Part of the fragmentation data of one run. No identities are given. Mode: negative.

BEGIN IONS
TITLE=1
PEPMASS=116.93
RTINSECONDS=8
116.93 999
END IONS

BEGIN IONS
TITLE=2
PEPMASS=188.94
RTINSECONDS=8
126.90 999
143.91 310
END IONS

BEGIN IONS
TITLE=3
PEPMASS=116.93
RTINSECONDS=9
116.93 999
END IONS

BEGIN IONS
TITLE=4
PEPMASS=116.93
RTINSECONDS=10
100.93 322
116.93 999
END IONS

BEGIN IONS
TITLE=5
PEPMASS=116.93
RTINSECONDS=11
116.93 999
END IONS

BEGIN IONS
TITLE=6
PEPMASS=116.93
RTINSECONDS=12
100.93 285
116.93 999
END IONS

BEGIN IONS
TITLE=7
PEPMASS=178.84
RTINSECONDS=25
100.93 188
178.84 999
END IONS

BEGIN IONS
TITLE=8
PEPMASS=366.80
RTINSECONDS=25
113.02 633
126.91 844
136.02 591
204.91 999
233.01 563
240.88 520
END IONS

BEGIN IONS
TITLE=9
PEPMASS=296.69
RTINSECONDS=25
296.69 999
END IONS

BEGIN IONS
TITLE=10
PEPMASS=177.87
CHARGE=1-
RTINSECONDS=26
160.85 999
END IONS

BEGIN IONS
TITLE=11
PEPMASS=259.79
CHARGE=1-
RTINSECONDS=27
100.99 628
179.96 999
END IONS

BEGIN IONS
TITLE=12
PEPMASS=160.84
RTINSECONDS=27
132.95 506
160.84 917
160.84 999
END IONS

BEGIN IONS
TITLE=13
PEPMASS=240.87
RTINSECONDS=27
126.91 999
143.04 290
160.97 420
END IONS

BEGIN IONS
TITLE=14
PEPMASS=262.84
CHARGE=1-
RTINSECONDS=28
103.00 33
126.91 999
172.84 63
218.83 437
220.83 42
END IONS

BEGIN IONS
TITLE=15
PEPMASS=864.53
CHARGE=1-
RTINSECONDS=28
180.82 131
274.82 105
371.78 121
470.73 333
472.73 367
473.69 165
474.72 129
476.73 134
565.68 100
567.67 294
569.68 999
570.63 157
571.67 548
572.63 181
573.68 184
574.62 157
574.63 113
671.59 115
END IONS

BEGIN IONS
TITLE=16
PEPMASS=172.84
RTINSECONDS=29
101.09 32
126.89 19
128.89 489
129.60 21
172.84 999
END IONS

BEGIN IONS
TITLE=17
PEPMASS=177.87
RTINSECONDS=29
130.96 621
160.84 999
END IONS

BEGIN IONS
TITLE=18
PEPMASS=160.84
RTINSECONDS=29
160.84 266
160.84 380
160.96 999
162.84 483
END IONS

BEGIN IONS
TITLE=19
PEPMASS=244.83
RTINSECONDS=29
126.91 233
172.84 999
END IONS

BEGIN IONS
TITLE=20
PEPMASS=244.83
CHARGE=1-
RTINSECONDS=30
126.90 96
172.84 999
174.84 286
END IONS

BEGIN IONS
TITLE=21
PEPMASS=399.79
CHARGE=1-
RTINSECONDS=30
126.90 999
146.93 428
146.95 491
160.84 373
170.84 357
172.85 333
173.85 396
174.84 769
178.92 293
181.06 539
262.74 476
END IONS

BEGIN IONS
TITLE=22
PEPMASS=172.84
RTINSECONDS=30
101.10 65
112.99 24
126.90 555
128.89 643
129.90 23
130.89 165
158.84 22
170.84 506
172.84 999
END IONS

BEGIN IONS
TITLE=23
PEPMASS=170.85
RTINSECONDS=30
125.45 29
126.90 701
139.85 28
170.79 23
170.84 999
170.89 34
END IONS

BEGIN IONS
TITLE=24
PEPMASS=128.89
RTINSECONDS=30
126.91 999
END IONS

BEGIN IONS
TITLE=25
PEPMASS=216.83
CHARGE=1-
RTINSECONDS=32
172.84 999
174.84 73
END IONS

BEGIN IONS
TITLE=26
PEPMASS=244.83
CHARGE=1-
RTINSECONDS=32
126.91 241
172.84 999
END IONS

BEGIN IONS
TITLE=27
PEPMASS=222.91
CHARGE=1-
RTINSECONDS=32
113.70 63
126.91 999
END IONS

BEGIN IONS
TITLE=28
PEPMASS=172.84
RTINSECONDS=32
100.08 22
101.10 17
126.90 426
128.89 524
130.89 132
154.02 17
155.95 25
170.85 444
172.84 999
END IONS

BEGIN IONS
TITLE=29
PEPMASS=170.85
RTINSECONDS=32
109.69 38
126.90 632
155.95 55
170.85 999
END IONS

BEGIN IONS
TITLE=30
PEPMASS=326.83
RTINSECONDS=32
126.91 999
128.89 258
202.94 289
223.01 239
230.83 446
244.83 320
326.70 333
END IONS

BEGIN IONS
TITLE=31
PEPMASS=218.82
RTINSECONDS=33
174.84 999
END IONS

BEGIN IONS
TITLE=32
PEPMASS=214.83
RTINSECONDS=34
170.85 504
172.84 999
END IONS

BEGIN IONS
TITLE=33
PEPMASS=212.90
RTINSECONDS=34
170.85 999
END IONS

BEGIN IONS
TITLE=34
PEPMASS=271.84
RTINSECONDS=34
126.91 999
END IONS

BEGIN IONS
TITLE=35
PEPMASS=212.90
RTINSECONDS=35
134.99 41
170.85 999
END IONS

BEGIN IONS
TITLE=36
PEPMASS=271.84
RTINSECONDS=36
126.91 999
254.82 137
END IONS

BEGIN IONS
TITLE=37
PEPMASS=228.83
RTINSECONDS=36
120.91 341
126.90 999
END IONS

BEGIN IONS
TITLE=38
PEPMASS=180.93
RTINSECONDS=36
100.93 833
134.98 999
END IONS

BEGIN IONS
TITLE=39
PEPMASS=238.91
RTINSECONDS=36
126.90 856
166.90 999
221.06 816
END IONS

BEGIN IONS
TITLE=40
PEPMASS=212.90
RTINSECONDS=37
170.85 999
END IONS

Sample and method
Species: Asparagopsis taxiformis
MS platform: Bruker timsTOF
Time: Fall
Material: gametophyte thalli
Sampling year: 2022
Run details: month: 10; sample source: sample
Title: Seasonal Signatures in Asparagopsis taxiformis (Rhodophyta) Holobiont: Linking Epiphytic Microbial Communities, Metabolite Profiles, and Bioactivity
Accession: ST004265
